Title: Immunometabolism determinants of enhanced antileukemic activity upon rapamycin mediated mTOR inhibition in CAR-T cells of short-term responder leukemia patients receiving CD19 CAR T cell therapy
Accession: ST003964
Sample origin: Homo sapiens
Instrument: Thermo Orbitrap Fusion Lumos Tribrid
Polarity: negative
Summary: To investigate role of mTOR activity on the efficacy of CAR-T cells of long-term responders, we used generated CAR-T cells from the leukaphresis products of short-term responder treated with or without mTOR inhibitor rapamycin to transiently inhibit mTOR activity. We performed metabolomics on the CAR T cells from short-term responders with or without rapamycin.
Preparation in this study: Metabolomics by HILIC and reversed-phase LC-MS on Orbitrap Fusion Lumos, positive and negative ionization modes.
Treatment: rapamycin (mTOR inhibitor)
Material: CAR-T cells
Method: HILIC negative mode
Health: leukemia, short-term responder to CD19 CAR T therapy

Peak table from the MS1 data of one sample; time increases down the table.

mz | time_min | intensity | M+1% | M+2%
112.0404 | 15.28 | 1.7e5 | - | -
149.0468 | 15.28 | 1.6e5 | - | -
98.0359 | 15.28 | 1.6e5 | - | -
133.0407 | 15.28 | 1.6e5 | - | -
169.0618 | 15.28 | 1.6e5 | - | -
160.0516 | 15.28 | 1.6e5 | - | -
146.0360 | 15.28 | 1.6e5 | - | -
138.0308 | 15.28 | 1.5e5 | - | -
161.0468 | 15.28 | 1.5e5 | - | -
110.0247 | 15.28 | 1.5e5 | - | -
81.0458 | 15.28 | 1.4e5 | - | -
154.0622 | 15.28 | 1.4e5 | - | -
151.0513 | 15.28 | 1.4e5 | - | -
97.0043 | 15.28 | 1.3e5 | - | -
87.0088 | 15.28 | 1.2e5 | - | -
150.0309 | 15.28 | 1.2e5 | - | -
155.0462 | 15.28 | 1.2e5 | - | -
126.0309 | 15.28 | 1.1e5 | - | -
135.0564 | 15.28 | 1.1e5 | - | -
128.0353 | 15.28 | 1.1e5 | - | -
173.0468 | 15.28 | 1.1e5 | - | -
141.0305 | 15.28 | 1.0e5 | - | -
147.0676 | 15.28 | 1.0e5 | - | -
193.0730 | 15.28 | 1.0e5 | - | -
191.0574 | 15.28 | 9.8e4 | - | -
179.0574 | 15.28 | 9.5e4 | - | -
79.0301 | 15.28 | 8.8e4 | - | -
94.0047 | 15.28 | 8.6e4 | - | -
101.0356 | 15.28 | 8.6e4 | - | -
124.0152 | 15.28 | 8.0e4 | - | -
111.0563 | 15.28 | 8.0e4 | - | -
80.0016 | 15.28 | 8.0e4 | - | -
149.0356 | 15.28 | 7.8e4 | - | -
132.0203 | 15.28 | 7.8e4 | - | -
135.0200 | 15.28 | 7.8e4 | - | -
190.0622 | 15.28 | 7.4e4 | - | -
176.0465 | 15.28 | 7.3e4 | - | -
135.0312 | 15.28 | 7.2e4 | - | -
121.0290 | 15.28 | 6.7e4 | - | -
174.0672 | 15.28 | 6.5e4 | - | -
147.0311 | 15.28 | 6.3e4 | - | -
159.0312 | 15.28 | 6.2e4 | - | -
167.0461 | 15.28 | 6.2e4 | - | -
194.0571 | 15.28 | 6.2e4 | - | -
208.0727 | 15.28 | 6.2e4 | - | -
129.0305 | 15.28 | 6.1e4 | - | -
103.0176 | 15.28 | 6.1e4 | - | -
137.0468 | 15.28 | 6.1e4 | - | -
72.0091 | 15.28 | 6.0e4 | - | -
192.0779 | 15.28 | 5.9e4 | - | -
153.0305 | 15.28 | 5.7e4 | - | -
203.0573 | 15.28 | 5.6e4 | - | -
168.0415 | 15.28 | 5.4e4 | - | -
182.0571 | 15.28 | 5.4e4 | - | -
126.0197 | 15.28 | 5.4e4 | - | -
162.0309 | 15.28 | 5.3e4 | - | -
84.0203 | 15.28 | 5.3e4 | - | -
85.0407 | 15.28 | 5.2e4 | - | -
96.0203 | 15.28 | 5.2e4 | - | -
165.0413 | 15.28 | 5.2e4 | - | -
118.0047 | 15.28 | 5.1e4 | - | -
217.0729 | 15.28 | 5.0e4 | - | -
100.9992 | 15.28 | 5.0e4 | - | -
172.0516 | 15.28 | 4.9e4 | - | -
180.0415 | 15.28 | 4.9e4 | - | -
143.0362 | 15.28 | 4.9e4 | - | -
177.0417 | 15.28 | 4.9e4 | - | -
93.0458 | 15.28 | 4.9e4 | - | -
188.0577 | 15.28 | 4.8e4 | - | -
87.0200 | 15.28 | 4.8e4 | - | -
169.0518 | 15.28 | 4.6e4 | - | -
127.0149 | 15.28 | 4.6e4 | - | -
153.0669 | 15.28 | 4.5e4 | - | -
158.0360 | 15.28 | 4.4e4 | - | -
151.0625 | 15.28 | 4.3e4 | - | -
199.0624 | 15.28 | 4.3e4 | - | -
163.0513 | 15.28 | 4.3e4 | - | -
147.0564 | 15.28 | 4.2e4 | - | -
124.0516 | 15.29 | 4.6e5 | 6 | 5
120.0567 | 15.29 | 3.2e5 | 7 | -
163.0625 | 15.29 | 2.7e5 | 7 | 10
138.0672 | 15.29 | 1.6e5 | - | -
187.0625 | 15.29 | 1.3e5 | 10 | -
159.0675 | 15.29 | 1.3e5 | - | -
205.0730 | 15.29 | 1.2e5 | - | -
82.0411 | 15.29 | 1.0e5 | - | -
142.0410 | 15.29 | 6.3e4 | - | -
141.0669 | 15.29 | 5.8e4 | - | -
214.0734 | 15.29 | 5.7e4 | - | -
216.0890 | 15.29 | 5.5e4 | - | -
94.0411 | 15.29 | 5.3e4 | - | -
115.0301 | 15.29 | 5.3e4 | - | -
219.0886 | 15.29 | 5.2e4 | - | -
105.0459 | 15.30 | 4.0e5 | 9 | 92
162.0673 | 15.30 | 1.8e5 | 11 | 11
189.0781 | 15.30 | 1.2e5 | - | -
144.0567 | 15.30 | 1.1e5 | - | -
100.0404 | 15.30 | 8.9e4 | - | -
108.0567 | 15.30 | 6.8e4 | - | -
172.0628 | 15.30 | 5.0e4 | - | -
